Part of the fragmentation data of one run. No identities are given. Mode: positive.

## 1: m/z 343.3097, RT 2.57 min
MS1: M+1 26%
55.0168 7
76.0256 7
86.0078 7
95.0893 7
97.0176 10
98.9205 10
107.0846 7
116.0608 7
147.1226 10
163.1514 10
173.1368 10
183.1885 10
191.1499 7
210.1929 65
225.1358 13
240.2389 100
251.1580 18
268.1768 60
285.2121 10
286.1955 33
314.1850 25
331.2093 10

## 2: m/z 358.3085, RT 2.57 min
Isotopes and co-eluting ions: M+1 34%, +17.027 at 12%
40.9246 5
60.0851 10
64.0776 5
81.0720 10
85.0292 100
86.1004 5
95.0907 5
135.1199 10
144.1074 5
166.8575 5
179.1857 5
189.0669 5
192.0097 5
194.0737 5
197.2050 5
206.0206 5
206.8788 5
215.2186 5
240.2389 15
299.2316 10
341.1165 10
358.3138 24

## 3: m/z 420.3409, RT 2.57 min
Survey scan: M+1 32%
60.0807 10
69.9187 5
71.0703 5
83.0823 5
85.0292 10
86.1004 25
95.0880 5
96.9290 5
112.8987 10
125.0068 20
127.8622 5
135.0954 5
136.0707 5
136.8374 5
158.0348 5
161.9080 5
169.8517 5
172.1010 5
184.0798 25
361.2461 10
403.1657 10
420.3351 100

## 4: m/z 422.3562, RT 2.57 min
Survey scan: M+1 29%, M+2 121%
60.0818 13
67.0577 2
69.0717 1
71.0739 2
79.0575 1
80.9493 1
81.0694 2
85.0318 5
86.0991 35
95.0838 4
98.9876 2
104.1111 1
109.1083 1
123.1221 1
125.0036 32
135.0872 2
166.0706 4
184.0760 20
223.1391 4
381.0139 2
420.3409 6
422.3544 100

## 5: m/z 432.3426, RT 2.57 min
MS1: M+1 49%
60.0840 6
69.0728 3
71.0703 3
80.9442 3
82.9492 3
86.1017 36
89.0582 3
109.0995 3
123.1174 3
125.0052 35
136.0576 3
153.0989 3
166.0670 9
184.0798 39
187.1587 3
198.8742 9
199.1399 3
210.8740 3
258.1143 3
271.0752 3
422.3544 44
432.3396 100

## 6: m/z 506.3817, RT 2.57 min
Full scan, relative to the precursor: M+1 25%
60.0818 1
71.0763 1
86.0991 6
88.0860 1
98.9219 1
101.9656 1
104.1082 22
109.1024 1
124.9989 2
155.0352 1
166.0670 2
181.0322 3
184.0798 7
240.1104 4
261.0738 1
340.0713 1
341.0672 1
365.2746 1
416.0815 1
432.3483 3
504.8135 1
506.3809 100

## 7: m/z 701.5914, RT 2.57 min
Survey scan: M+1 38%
184.0798 100
701.5875 15

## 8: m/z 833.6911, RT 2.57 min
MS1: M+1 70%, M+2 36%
184.0779 100
701.5912 37
833.6896 11

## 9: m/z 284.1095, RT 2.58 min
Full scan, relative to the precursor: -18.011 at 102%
42.9559 2
45.0364 2
57.0427 2
69.0331 2
70.0315 6
73.0350 4
85.0304 4
88.9627 4
95.0235 2
96.0097 6
113.0390 100
115.0380 2
118.0801 2
129.9925 2
131.0345 4
136.0641 42
139.0275 2
142.0330 2
152.0399 2
156.0447 2
192.0505 2
194.0579 2

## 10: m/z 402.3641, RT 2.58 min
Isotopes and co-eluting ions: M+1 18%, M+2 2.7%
57.0332 2
59.0708 2
60.0840 9
61.0871 2
69.0728 2
71.0869 5
72.0941 2
81.0719 2
83.0887 2
85.0292 100
86.0338 29
87.0366 16
109.0803 2
112.9001 2
123.1142 2
124.1205 2
125.1214 2
136.0690 7
240.2453 5
342.2854 11
343.2793 19
402.3645 77

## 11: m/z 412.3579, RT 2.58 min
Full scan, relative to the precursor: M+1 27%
41.0389 3
57.0725 7
60.0818 10
69.0693 3
81.0757 3
85.0317 100
86.0338 3
121.1031 7
125.0963 3
135.1313 3
144.1107 7
151.0469 3
157.0557 3
163.1531 3
241.1501 7
251.2447 14
343.2845 14
353.2796 7
369.2389 7
378.1852 7
402.3758 14
412.3544 56

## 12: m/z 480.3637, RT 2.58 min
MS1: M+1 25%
60.0818 1
71.0739 1
80.9492 1
86.0977 7
95.0893 1
98.9946 1
104.1096 23
105.0481 1
111.1212 1
125.0020 5
166.0669 1
181.0321 8
184.0778 5
240.1059 5
280.1178 1
308.3063 6
339.2759 1
412.3601 1
462.3599 1
480.3611 100

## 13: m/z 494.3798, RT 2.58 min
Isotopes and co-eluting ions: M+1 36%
44.0487 3
60.0829 3
86.0977 12
104.1096 26
125.0020 3
181.0359 7
184.0797 7
188.0806 3
240.1168 7
308.3013 10
322.3582 13
340.3900 3
401.2292 3
436.2815 3
476.3652 3
480.3672 92
494.3750 100

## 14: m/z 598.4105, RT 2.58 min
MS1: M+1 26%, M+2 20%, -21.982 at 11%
58.0074 2
86.0977 2
104.1153 2
125.0051 4
136.1346 2
184.0797 100
184.9082 2
186.2272 2
233.1579 4
248.7360 2
289.2825 2
303.1068 2
321.1305 2
351.2407 2
361.1097 2
366.7317 2
390.9200 2
420.6692 2
421.6931 2
432.7515 2
580.3819 4
598.4030 11

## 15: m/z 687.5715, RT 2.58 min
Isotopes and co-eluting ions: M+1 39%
86.0951 4
104.1082 4
184.0778 100
432.1143 4
687.5720 17

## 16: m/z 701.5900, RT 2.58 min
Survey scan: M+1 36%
184.0797 100
701.5834 12

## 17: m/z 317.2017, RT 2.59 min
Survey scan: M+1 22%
67.0577 20
81.0707 40
86.0130 20
93.0786 20
97.0134 40
101.0452 60
111.0323 20
112.9987 20
116.0547 20
121.1031 20
123.9374 20
132.0176 20
147.0867 80
149.1357 60
168.1798 40
177.1353 60
196.1780 80
226.1660 60
237.1469 40
254.1826 100
272.1753 60
317.2012 40

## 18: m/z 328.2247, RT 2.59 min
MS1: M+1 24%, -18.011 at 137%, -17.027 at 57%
57.0714 100
70.0327 16
82.9338 16
84.0471 31
88.0425 16
89.0594 16
96.0455 16
96.9193 16
98.9862 31
117.9427 16
138.0648 31
142.0598 31
152.0746 31
153.0606 31
166.0524 31
167.1099 31
180.0671 47
184.1407 47
208.1460 62
236.1416 47
254.1400 62
328.2209 31

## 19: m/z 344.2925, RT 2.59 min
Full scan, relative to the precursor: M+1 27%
43.0186 3
45.0590 3
48.9980 3
57.0746 3
60.0796 7
69.0751 3
69.9034 3
85.0317 100
86.0990 3
88.0438 3
89.0608 10
95.0934 3
98.9848 13
109.1067 3
115.0441 3
133.0855 3
153.0519 3
174.9890 3
194.1264 3
241.2418 7
285.2143 7
327.0838 7

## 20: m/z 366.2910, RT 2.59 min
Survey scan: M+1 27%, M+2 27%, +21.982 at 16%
44.0506 100
44.9204 4
52.9240 4
57.0703 4
80.9518 8
85.0292 8
86.0730 4
95.0646 4
96.0138 4
96.9193 4
101.0650 4
110.0763 12
113.0360 24
114.0348 4
155.0701 4
156.0815 17
174.9909 4
180.1784 4
183.0838 4
191.0314 4
228.1018 4
241.2375 4

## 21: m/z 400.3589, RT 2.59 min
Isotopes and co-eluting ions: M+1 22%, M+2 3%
60.0818 9
85.0304 100
144.1039 2
239.2443 3
341.2851 8
400.3598 44

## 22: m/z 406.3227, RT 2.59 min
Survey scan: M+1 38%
44.0515 4
60.0840 4
66.0476 2
71.0881 2
80.9505 4
81.0719 2
85.0304 61
86.0977 15
87.9818 2
96.9193 2
109.9923 2
114.8919 4
115.0787 2
123.1220 2
125.0020 14
144.1107 4
153.8405 2
184.0797 11
239.2530 11
341.2851 31
400.3542 100
406.3180 18

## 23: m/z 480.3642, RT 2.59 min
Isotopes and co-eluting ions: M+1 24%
55.0584 1
60.0807 2
69.0693 1
71.0904 1
83.0861 1
86.0990 8
97.1034 1
104.1110 24
125.0036 3
166.0687 1
181.0321 7
184.0797 6
240.1103 9
297.2897 1
308.3087 3
325.1270 1
339.2708 1
406.3123 1
462.3539 1
480.3611 100

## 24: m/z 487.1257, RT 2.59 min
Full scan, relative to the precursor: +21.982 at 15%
86.0990 4
99.0589 4
104.1096 7
123.0581 5
132.0031 4
151.0555 17
155.0351 9
183.0325 4
184.0740 5
185.0458 12
187.0048 4
189.0166 7
202.9858 4
208.0892 4
213.0263 7
240.1081 5
258.0578 7
311.0837 11
339.0663 22
371.1723 5
384.0840 13
480.3611 100

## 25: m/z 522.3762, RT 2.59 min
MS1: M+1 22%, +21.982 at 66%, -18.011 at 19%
86.0977 2
184.0797 100
504.3618 4
522.3776 6

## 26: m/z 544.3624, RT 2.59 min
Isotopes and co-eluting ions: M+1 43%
86.0964 3
125.0051 3
184.0759 100
258.1142 3
485.2834 3
522.3776 3

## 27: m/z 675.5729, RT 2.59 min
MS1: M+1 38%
184.0797 100
675.5745 9

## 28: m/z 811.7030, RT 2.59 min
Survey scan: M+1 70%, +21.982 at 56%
184.0816 100
657.5599 2
675.5708 29

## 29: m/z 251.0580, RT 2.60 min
59.0514 11
70.0292 7
80.9518 7
88.0425 7
102.0365 4
120.0492 7
121.0707 4
137.0528 4
147.0578 15
157.0399 3
157.1773 3
158.0136 3
158.8202 3
159.9895 3
161.0900 3
178.0362 7
188.1154 7
193.1057 4
196.9761 60
206.0669 4
218.1333 4
223.9880 100

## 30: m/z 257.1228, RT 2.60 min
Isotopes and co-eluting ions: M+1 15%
41.0398 5
55.0167 2
57.0321 2
69.0366 10
73.0302 5
80.0515 10
80.9492 5
82.0645 20
97.0314 7
98.0613 5
108.0480 100
109.0598 5
110.0616 5
111.0561 5
115.0396 7
123.0581 5
125.0727 94
126.0838 10
149.0294 16
192.0701 5
240.0951 64
257.1241 37

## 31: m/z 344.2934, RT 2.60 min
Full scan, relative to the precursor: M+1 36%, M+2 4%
57.0735 3
58.0673 3
60.0818 19
60.9959 3
69.0740 3
82.0671 3
85.0305 100
86.0769 3
88.0385 5
89.0661 3
98.0600 5
98.9862 8
108.0539 5
109.1053 5
125.0712 5
149.0260 5
183.1885 8
206.1255 5
240.0951 8
285.2215 5
327.0864 8
344.2905 10

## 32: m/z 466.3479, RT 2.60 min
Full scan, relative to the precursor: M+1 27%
44.0525 2
60.0862 2
71.0680 2
74.0571 2
85.0305 2
86.1004 5
98.9862 2
104.1096 36
125.0036 5
136.0592 2
166.0669 2
167.8975 2
181.0378 7
184.0779 14
223.1370 5
240.1103 22
241.2463 2
248.8292 2
294.3264 5
312.3393 3
408.3319 3
466.3424 100

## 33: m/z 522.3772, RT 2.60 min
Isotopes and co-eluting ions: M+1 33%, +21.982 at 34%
184.0798 100
466.3515 4

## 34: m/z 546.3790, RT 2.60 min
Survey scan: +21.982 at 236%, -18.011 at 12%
43.9136 2
86.0977 2
104.1096 2
162.0761 2
184.0779 100
185.0803 2
186.0892 4
258.1256 4
260.2479 2
332.7866 2
343.9385 2
366.3067 2
393.9659 2
433.2487 2
450.7690 2
454.2429 4
483.4649 2
487.3042 4
522.3842 7
528.3693 4
546.3813 9

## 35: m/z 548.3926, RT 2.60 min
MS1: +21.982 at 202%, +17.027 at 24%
102.1274 11
113.0361 11
133.8405 11
144.9234 11
184.0798 100
251.1557 11
299.3239 11
329.7836 9
331.8541 9
332.3253 9
332.7559 9
334.9565 9
335.9140 9
336.8110 9
338.9500 9
339.0534 9
344.1940 9
345.2116 9
392.2355 11
471.8395 11
529.3809 11
546.3583 21

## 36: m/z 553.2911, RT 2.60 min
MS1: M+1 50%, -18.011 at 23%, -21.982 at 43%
120.0800 48
184.0817 65
185.0822 32
187.8861 16
215.1422 16
225.1927 16
233.1708 32
236.9890 16
293.1318 16
321.1357 100
340.0634 14
362.2323 16
393.9519 16
406.2360 16
434.2351 16
436.9865 16
455.1119 16
479.7023 16
499.0829 32
531.1219 16
535.2822 16
553.2917 32

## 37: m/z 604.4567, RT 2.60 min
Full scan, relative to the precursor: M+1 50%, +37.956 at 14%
87.8883 13
104.1125 50
120.0861 25
184.0836 38
207.1113 13
263.1807 13
266.0131 13
285.0649 13
308.7976 13
321.1331 13
370.7122 13
375.7868 13
397.2503 11
401.6883 11
402.1025 11
405.0500 11
454.4046 13
463.3578 25
472.4136 13
586.4379 25
595.1484 13
604.4518 100

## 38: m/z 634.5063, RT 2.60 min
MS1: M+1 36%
43.0398 2
104.1125 22
184.0722 34
214.1210 2
258.1256 2
291.2364 2
311.0292 2
324.3648 2
399.2780 2
400.6806 2
405.0868 2
405.4687 2
451.4406 7
496.8343 2
521.0199 2
530.5229 2
588.2123 2
604.4725 2
616.4903 13
620.0616 2
632.4730 2
634.5069 100

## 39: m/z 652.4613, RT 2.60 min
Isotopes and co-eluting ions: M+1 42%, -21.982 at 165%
80.9733 6
86.0991 6
104.1082 24
133.9251 6
156.1834 6
184.0855 24
186.0777 6
235.0545 6
299.7106 6
366.9229 12
429.1107 5
429.3582 5
429.6698 5
430.2556 5
431.2122 5
437.1950 5
437.8624 5
438.3742 5
440.5307 5
616.4938 6
634.5104 52
652.4670 100

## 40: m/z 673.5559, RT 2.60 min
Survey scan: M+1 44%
184.0798 100
652.4634 2
655.5471 2
673.5635 9

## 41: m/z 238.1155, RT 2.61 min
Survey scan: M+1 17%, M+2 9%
77.0375 2
103.0583 6
120.0846 100
126.0538 2

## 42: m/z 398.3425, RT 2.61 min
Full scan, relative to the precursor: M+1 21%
60.0818 14
85.0305 100
144.1040 2
219.2161 3
237.2292 4
339.2708 5
398.3435 37

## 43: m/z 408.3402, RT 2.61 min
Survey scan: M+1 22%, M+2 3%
56.0504 1
60.0840 10
71.0762 2
85.0305 9
86.0977 30
98.9890 1
104.1125 1
113.0391 1
125.0036 29
144.1073 1
149.1323 1
166.0706 1
184.0760 27
208.1035 1
237.2271 1
253.1306 1
255.1739 1
339.2786 1
398.3435 9
408.3376 100

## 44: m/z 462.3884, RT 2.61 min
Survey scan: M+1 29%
60.0785 8
73.0507 3
86.1004 26
104.1082 5
112.8971 5
125.0020 39
136.0739 3
147.0732 3
166.0669 5
184.0779 40
227.0779 3
229.9842 3
261.1623 3
341.0386 11
352.8862 3
371.4215 3
407.0550 3
408.3433 77
410.0832 3
410.3394 3
429.1049 3
462.3903 100

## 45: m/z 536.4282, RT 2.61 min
73.0495 3
86.1043 15
104.1082 12
125.0005 6
147.0749 15
149.0414 3
181.0303 3
184.0741 37
221.0886 6
223.0866 3
240.0907 3
281.0689 51
282.0782 3
297.1033 6
299.0759 9
326.9746 12
341.0360 9
395.3730 6
415.0529 26
462.3872 23
503.1191 15
536.4274 100

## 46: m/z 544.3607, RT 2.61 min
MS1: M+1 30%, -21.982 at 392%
86.1030 3
104.1082 3
184.0779 100
281.0689 3
485.2805 4
526.3618 3
536.4339 7
544.3563 7

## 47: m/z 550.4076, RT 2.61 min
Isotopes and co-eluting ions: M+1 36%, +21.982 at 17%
86.1030 4
104.1125 4
184.0817 100
532.3988 4

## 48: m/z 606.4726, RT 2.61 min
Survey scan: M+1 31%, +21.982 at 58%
60.0851 2
86.0808 2
95.0907 2
104.1096 20
135.0856 2
173.2052 2
184.0779 80
200.1108 2
203.0599 2
216.8069 2
258.1188 4
295.1057 2
299.0930 2
308.7285 2
310.2737 2
313.0052 2
326.3192 2
357.3354 2
380.3448 2
550.3535 4
588.4680 17
606.4678 100

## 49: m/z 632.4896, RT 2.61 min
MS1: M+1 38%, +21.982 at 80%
58.9650 3
71.9927 3
83.0785 3
104.1111 21
140.1084 3
184.0817 54
184.9006 3
185.0860 3
258.1211 6
398.6998 3
400.6834 3
434.6921 3
449.4243 6
455.7627 3
462.8951 3
469.3701 3
472.9392 3
588.4578 6
606.2671 6
606.4609 20
614.4785 16
632.4907 100

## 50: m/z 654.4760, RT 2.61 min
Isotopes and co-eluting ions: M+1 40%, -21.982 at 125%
80.9492 2
82.8852 2
86.1004 4
104.1096 30
141.1884 2
166.0760 2
179.1499 2
184.0779 40
186.9241 2
258.1075 2
266.9836 2
349.7253 2
385.3577 2
419.7129 2
455.3278 2
484.9245 2
494.6908 2
510.5638 2
614.4925 4
632.4907 14
636.4731 15
654.4789 100

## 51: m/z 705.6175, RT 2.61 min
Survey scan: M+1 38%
184.0798 100
185.0784 7
654.4789 8
705.6172 23

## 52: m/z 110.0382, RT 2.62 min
40.0385 86
40.9660 86
42.0352 86
43.9909 100
50.8950 86
55.0324 100
56.0536 100
57.0353 100
58.9413 86
59.9784 86
60.9564 86
67.0439 100
70.9152 86
71.8795 86
72.0643 86
73.0567 86
78.1106 86
81.0112 86
82.0543 100
83.0670 100
87.0825 86
98.0002 100

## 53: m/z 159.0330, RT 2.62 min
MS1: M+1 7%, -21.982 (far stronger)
55.0314 21
65.0170 4
67.0301 12
82.0416 25
92.0268 9
94.0425 27
110.0380 88
119.0412 100
120.0215 6
130.0679 3
131.0699 3
137.0495 77

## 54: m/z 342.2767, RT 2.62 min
53.9648 10
54.9730 10
57.0332 10
60.0807 11
85.0292 100
93.0719 11
104.0495 11
125.0995 11
130.0727 11
163.1514 23
167.8429 11
194.1089 11
206.9859 11
230.0504 10
230.2828 11
261.9807 11
283.1864 11
291.2365 11
299.3142 11
308.8446 11
329.6790 11
331.8106 11

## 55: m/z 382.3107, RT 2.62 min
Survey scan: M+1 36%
55.0209 20
60.0284 20
61.9258 20
85.0305 40
93.0719 20
107.8626 20
109.0921 20
131.0603 20
133.1018 20
136.0641 40
156.1132 20
195.9597 20
210.0625 20
212.1187 20
228.1975 20
236.7879 20
240.0734 20
252.2706 40
264.2786 100
267.0181 20
337.2136 20
374.1160 20

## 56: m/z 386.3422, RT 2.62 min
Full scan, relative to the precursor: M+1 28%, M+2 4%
57.0725 2
60.0818 8
69.0682 2
78.0498 2
82.0391 2
85.0292 100
87.0969 2
93.0719 2
95.0880 2
96.9263 4
97.1035 2
123.1190 2
128.0800 2
136.0674 4
137.0479 2
144.1040 8
217.8947 2
221.7516 2
243.2412 4
327.2644 21
343.8083 4
386.3405 34

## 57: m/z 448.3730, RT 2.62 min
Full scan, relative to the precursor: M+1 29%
71.0917 14
85.0253 29
86.0978 57
96.9249 29
108.1255 14
113.0660 14
125.0052 43
136.0674 29
149.0346 14
176.0355 14
178.0550 14
184.0779 100
195.1539 14
225.2118 14
227.0695 14
228.7817 14
257.1602 14
268.7179 14
281.1114 14
287.0687 14
305.1093 14
386.3433 43

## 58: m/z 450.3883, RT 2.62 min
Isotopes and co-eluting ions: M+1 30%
60.0883 7
86.0991 14
98.9233 14
114.0724 7
125.0005 14
136.0658 64
166.0706 14
169.1199 7
184.0856 14
185.0880 7
218.8584 7
223.1140 7
259.0273 7
270.2891 7
276.0822 7
277.0661 7
302.9920 7
341.1918 7
350.9617 7
429.1865 7
448.3823 36
450.3843 100

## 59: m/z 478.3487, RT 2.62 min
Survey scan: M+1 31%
48.0232 5
51.9441 5
73.0495 11
86.1004 11
96.9235 5
104.1111 35
125.0146 5
125.1608 5
136.0674 11
161.8043 5
166.0688 5
181.0303 11
184.0817 11
240.1104 5
280.0544 5
280.2567 5
344.8488 5
355.0677 5
377.8985 5
416.2909 5
450.3843 11
478.3521 100

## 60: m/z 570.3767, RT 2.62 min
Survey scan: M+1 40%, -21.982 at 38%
70.0727 4
86.0952 7
96.9221 7
107.8480 4
136.0674 4
179.0184 4
184.0798 100
186.0797 4
187.9497 4
258.1234 4
390.8313 4
408.1588 4
471.0799 4
476.1539 4
482.0940 4
492.3712 7
499.1490 4
510.2782 4
546.5588 4
552.3138 4
563.0934 4
570.3770 11

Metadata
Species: Homo sapiens
Instrument: ABI Sciex 6600 TripleTOF
Strain: MCF-7
Genotype: wild type
Material: breast cancer cells
Sample: chromatography: Reversed phase; ACQUITY UPLC BEH Amide (100 x 2.1mm,1.7um)
Study: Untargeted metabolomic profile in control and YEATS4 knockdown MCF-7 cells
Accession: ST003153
